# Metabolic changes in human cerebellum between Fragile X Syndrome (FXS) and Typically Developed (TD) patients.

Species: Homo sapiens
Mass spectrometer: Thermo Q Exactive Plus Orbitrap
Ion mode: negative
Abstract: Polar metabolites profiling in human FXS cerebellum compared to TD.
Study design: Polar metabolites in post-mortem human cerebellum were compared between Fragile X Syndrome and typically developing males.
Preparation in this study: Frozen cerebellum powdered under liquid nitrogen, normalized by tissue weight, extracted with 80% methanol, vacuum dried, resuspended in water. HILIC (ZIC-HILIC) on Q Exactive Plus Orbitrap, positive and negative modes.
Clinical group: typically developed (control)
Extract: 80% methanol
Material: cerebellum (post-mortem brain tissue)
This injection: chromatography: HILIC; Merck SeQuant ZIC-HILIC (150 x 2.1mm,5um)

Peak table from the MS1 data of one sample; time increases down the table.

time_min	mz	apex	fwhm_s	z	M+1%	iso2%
12.05	158.046	4.3e4	7	-	-	-
12.05	205.073	4.1e4	6	-	-	-
12.05	201.078	4.1e4	7	-	-	-
12.05	134.071	4.0e4	7	-	-	-
12.05	212.094	4.0e4	7	-	-	-
12.05	225.089	3.9e4	6	-	-	-
12.05	116.024	3.9e4	9	-	-	-
12.05	164.046	3.8e4	12	-	-	-
12.05	210.078	3.8e4	12	-	-	-
12.05	213.089	3.7e4	9	-	-	-
12.05	200.094	3.3e4	9	-	-	-
12.05	241.084	3.2e4	4	-	-	-
12.05	135.055	3.1e4	15	-	-	-
12.05	204.089	3.0e4	9	-	-	-
12.05	127.039	2.9e4	45	-	-	-
12.05	123.019	2.9e4	22	-	-	-
12.08	237.007	6.0e4	10	-	-	-
12.08	129.018	5.1e4	13	-	-	-
12.13	162.959	4.1e4	67	-	-	-
12.13	219.992	2.8e4	7	-	-	-
12.15	121.028	2.4e5	17	-	-	-
12.15	91.021	2.3e5	13	-	-	-
12.17	80.964	2.4e5	23	-	-	-
12.17	94.925	2.9e4	128	-	-	-
12.20	92.928	1.5e5	7	-	-	-
12.20	131.035	1.1e5	4	-	-	-
12.25	118.926	1.3e5	23	-	-	-
12.25	143.915	1.3e5	183	-	-	-
12.25	204.913	4.4e4	76	-	-	-
12.25	156.920	3.8e4	54	-	-	-
12.25	155.070	3.3e4	32	-	-	-
12.30	131.035	7.4e4	7	-	-	-
12.30	91.029	7.1e4	10	-	-	-
12.32	240.871	1.6e5	126	-	-	-
12.32	237.871	1.2e5	74	-	-	-
12.32	238.870	1.1e5	111	-	-	-
12.32	146.071	2.9e4	6	-	-	-
12.34	234.872	1.1e5	71	-	-	-
12.34	239.871	8.1e4	33	-	-	-
12.37	91.021	2.6e5	23	-	-	-
12.37	129.055	1.8e5	14	-	-	-
12.37	242.873	6.7e4	107	-	-	-
12.39	201.906	3.5e4	97	-	-	-
12.42	281.031	3.7e4	15	-	-	-
12.42	220.026	3.0e4	18	-	-	-
12.44	83.024	2.3e5	19	-	-	-
12.44	115.039	1.8e5	42	-	-	-
12.44	143.070	1.5e5	125	-	-	-
12.44	92.024	1.2e5	16	-	-	-
12.44	101.023	9.1e4	71	-	-	-
12.44	236.870	7.2e4	108	-	-	-
12.44	108.019	7.1e4	7	-	-	-
12.44	179.056	3.9e4	32	-	-	-
12.44	220.147	2.8e4	19	-	-	-
12.46	114.933	2.1e5	6	-	-	-
12.46	122.035	2.0e5	6	-	-	-
12.46	148.051	2.0e5	12	-	-	-
12.46	163.062	1.9e5	12	-	-	-
12.46	131.035	1.7e5	6	-	-	-
12.46	134.035	1.7e5	7	-	-	-
12.46	120.065	1.5e5	39	-	-	-
12.46	157.051	1.5e5	10	-	-	-
12.46	136.051	1.4e5	16	-	-	-
12.46	120.056	1.3e5	14	-	-	-
12.46	91.029	1.3e5	14	-	-	-
12.46	175.062	1.2e5	10	-	-	-
12.46	133.051	1.2e5	12	-	-	-
12.46	186.078	1.1e5	6	-	-	-
12.46	118.040	1.1e5	6	-	-	-
12.46	121.051	1.0e5	13	-	-	-
12.46	162.066	9.7e4	9	-	-	-
12.46	105.045	9.6e4	12	-	-	-
12.46	187.062	9.5e4	10	-	-	-
12.46	150.066	9.1e4	17	-	-	-
12.46	189.077	9.0e4	12	-	-	-
12.46	147.067	9.0e4	16	-	-	-
12.46	177.077	7.9e4	6	-	-	-
12.46	149.046	7.8e4	12	-	-	-
12.46	124.051	7.7e4	16	-	-	-
12.46	172.062	6.4e4	14	-	-	-
12.46	202.073	6.2e4	13	-	-	-
12.46	110.035	6.2e4	14	-	-	-
12.46	216.089	6.2e4	10	-	-	-
12.46	164.046	6.1e4	6	-	-	-
12.46	160.051	6.1e4	10	-	-	-
12.46	146.035	5.6e4	6	-	-	-
12.46	404.105	5.5e4	17	-	-	-
12.46	125.035	5.4e4	16	-	-	-
12.46	263.009	5.4e4	19	-	-	-
12.46	190.073	5.3e4	12	-	-	-
12.46	210.078	5.1e4	9	-	-	-
12.46	191.019	5.1e4	20	-	-	-
12.46	133.040	4.9e4	6	-	-	-
12.46	198.078	4.9e4	12	-	-	-
12.46	138.066	4.8e4	9	-	-	-
12.46	191.057	4.7e4	6	-	-	-
12.46	152.046	4.7e4	13	-	-	-
12.46	144.056	4.6e4	14	-	-	-
12.46	201.077	4.6e4	12	-	-	-
12.46	173.046	4.5e4	13	-	-	-
12.46	119.024	4.4e4	12	-	-	-
12.46	174.066	4.4e4	4	-	-	-
12.46	184.062	4.4e4	9	-	-	-
12.46	204.089	4.1e4	7	-	-	-
12.46	146.071	4.1e4	17	-	-	-
12.46	193.072	4.0e4	4	-	-	-
12.46	205.073	4.0e4	6	-	-	-
12.46	116.024	3.9e4	12	-	-	-
12.46	160.062	3.9e4	7	-	-	-
12.46	139.050	3.6e4	14	-	-	-
12.46	241.084	3.5e4	3	-	-	-
12.46	200.094	3.4e4	4	-	-	-
12.46	154.061	3.4e4	19	-	-	-
12.46	135.055	3.4e4	7	-	-	-
12.46	158.046	3.3e4	9	-	-	-
12.46	255.100	3.3e4	6	-	-	-
12.46	445.101	3.3e4	17	1	31	-
12.46	196.062	3.2e4	9	-	-	-
12.46	132.922	3.2e4	16	-	-	-
12.46	134.071	3.2e4	10	-	-	-
12.46	138.030	3.1e4	9	-	-	-
12.46	123.019	3.1e4	7	-	-	-
12.46	213.089	2.9e4	9	-	-	-
12.46	203.057	2.8e4	9	-	-	-
12.49	185.090	2.0e5	17	-	-	-
12.49	230.076	1.9e5	16	1	8	-
12.49	115.920	1.6e5	17	-	-	-
12.49	230.151	1.2e5	12	-	-	-
12.49	201.033	1.0e5	14	-	-	-
12.49	265.057	1.0e5	19	-	-	-
12.49	219.028	7.0e4	26	-	-	-
12.49	219.992	6.5e4	23	-	-	-
12.49	263.019	6.3e4	26	-	-	-
12.49	349.119	4.9e4	14	-	-	-
12.49	146.094	3.7e4	10	-	-	-
12.49	101.933	3.6e4	14	-	-	-
12.49	493.230	3.3e4	13	1	51	44
12.49	355.188	3.3e4	26	-	-	-
12.49	195.051	2.9e4	20	-	-	-
12.49	347.124	1.1e5	16	-	-	-
12.51	245.024	2.1e5	14	-	-	-
12.51	313.186	1.5e5	14	-	-	-
12.51	169.097	1.4e5	17	-	-	-
12.51	515.212	3.6e4	13	-	-	-
12.51	431.106	3.4e4	20	-	-	-
12.51	265.014	3.1e4	17	-	-	-
12.51	285.001	3.1e4	26	-	-	-
12.51	223.088	2.8e4	22	-	-	-
12.52	285.016	3.0e4	17	-	-	-
12.54	203.088	3.8e4	20	-	-	-
12.56	131.035	8.3e4	7	-	-	-
12.59	229.080	4.0e4	13	-	-	-
12.59	109.941	4.0e4	83	-	-	-
12.61	303.012	3.6e4	26	-	-	-
12.66	129.055	1.5e5	7	-	-	-
12.66	116.932	3.3e4	22	-	-	-
12.71	204.913	3.3e4	16	-	-	-
12.71	170.899	3.1e4	15	-	-	-
12.73	80.964	2.4e5	28	-	-	-
12.73	109.040	2.3e5	6	-	-	-
12.73	162.960	3.2e4	10	-	-	-
12.73	166.957	2.9e4	10	-	-	-
12.75	129.055	1.6e5	6	-	-	-
12.75	200.895	2.9e4	23	-	-	-
12.78	202.943	4.1e4	67	-	-	-
12.80	136.051	1.4e5	9	-	-	-
12.80	111.055	4.8e4	45	-	-	-
12.80	110.024	4.1e4	33	-	-	-
12.80	146.035	4.0e4	10	-	-	-
12.80	134.912	2.9e4	12	-	-	-
12.83	302.052	2.5e5	10	1	11	2
12.83	342.045	9.6e4	10	-	-	-
12.83	159.527	7.9e4	10	-	-	-
12.83	240.051	5.0e4	9	1	18	-
12.85	122.035	1.3e5	20	-	-	-
12.85	131.035	1.1e5	4	-	-	-
12.85	135.030	3.8e4	6	-	-	-
12.85	225.089	3.1e4	7	-	-	-
12.88	175.062	9.5e4	26	-	-	-
12.88	150.066	8.8e4	14	-	-	-
12.88	156.077	7.4e4	7	-	-	-
12.88	187.062	6.2e4	23	-	-	-
12.88	160.051	4.7e4	13	-	-	-
12.88	601.308	4.2e4	13	-	-	-
12.88	164.046	3.6e4	12	-	-	-
12.90	173.095	4.5e4	9	-	-	-
12.92	91.021	2.4e5	6	-	-	-
12.92	173.111	5.2e4	9	-	-	-
12.95	156.077	1.2e5	12	-	-	-
12.95	385.172	7.5e4	14	1	15	6
12.95	271.082	6.5e4	19	-	-	-
12.95	370.202	5.8e4	13	1	10	-
12.95	313.022	5.1e4	20	-	-	-
12.95	565.293	4.5e4	10	-	-	-
12.95	251.053	3.9e4	25	-	-	-
12.95	273.077	3.4e4	20	-	-	-
12.95	522.332	3.1e4	12	1	16	-
12.95	445.193	3.0e4	14	-	-	-
12.95	172.105	2.9e4	172	-	-	-
12.97	131.035	1.4e5	13	-	-	-
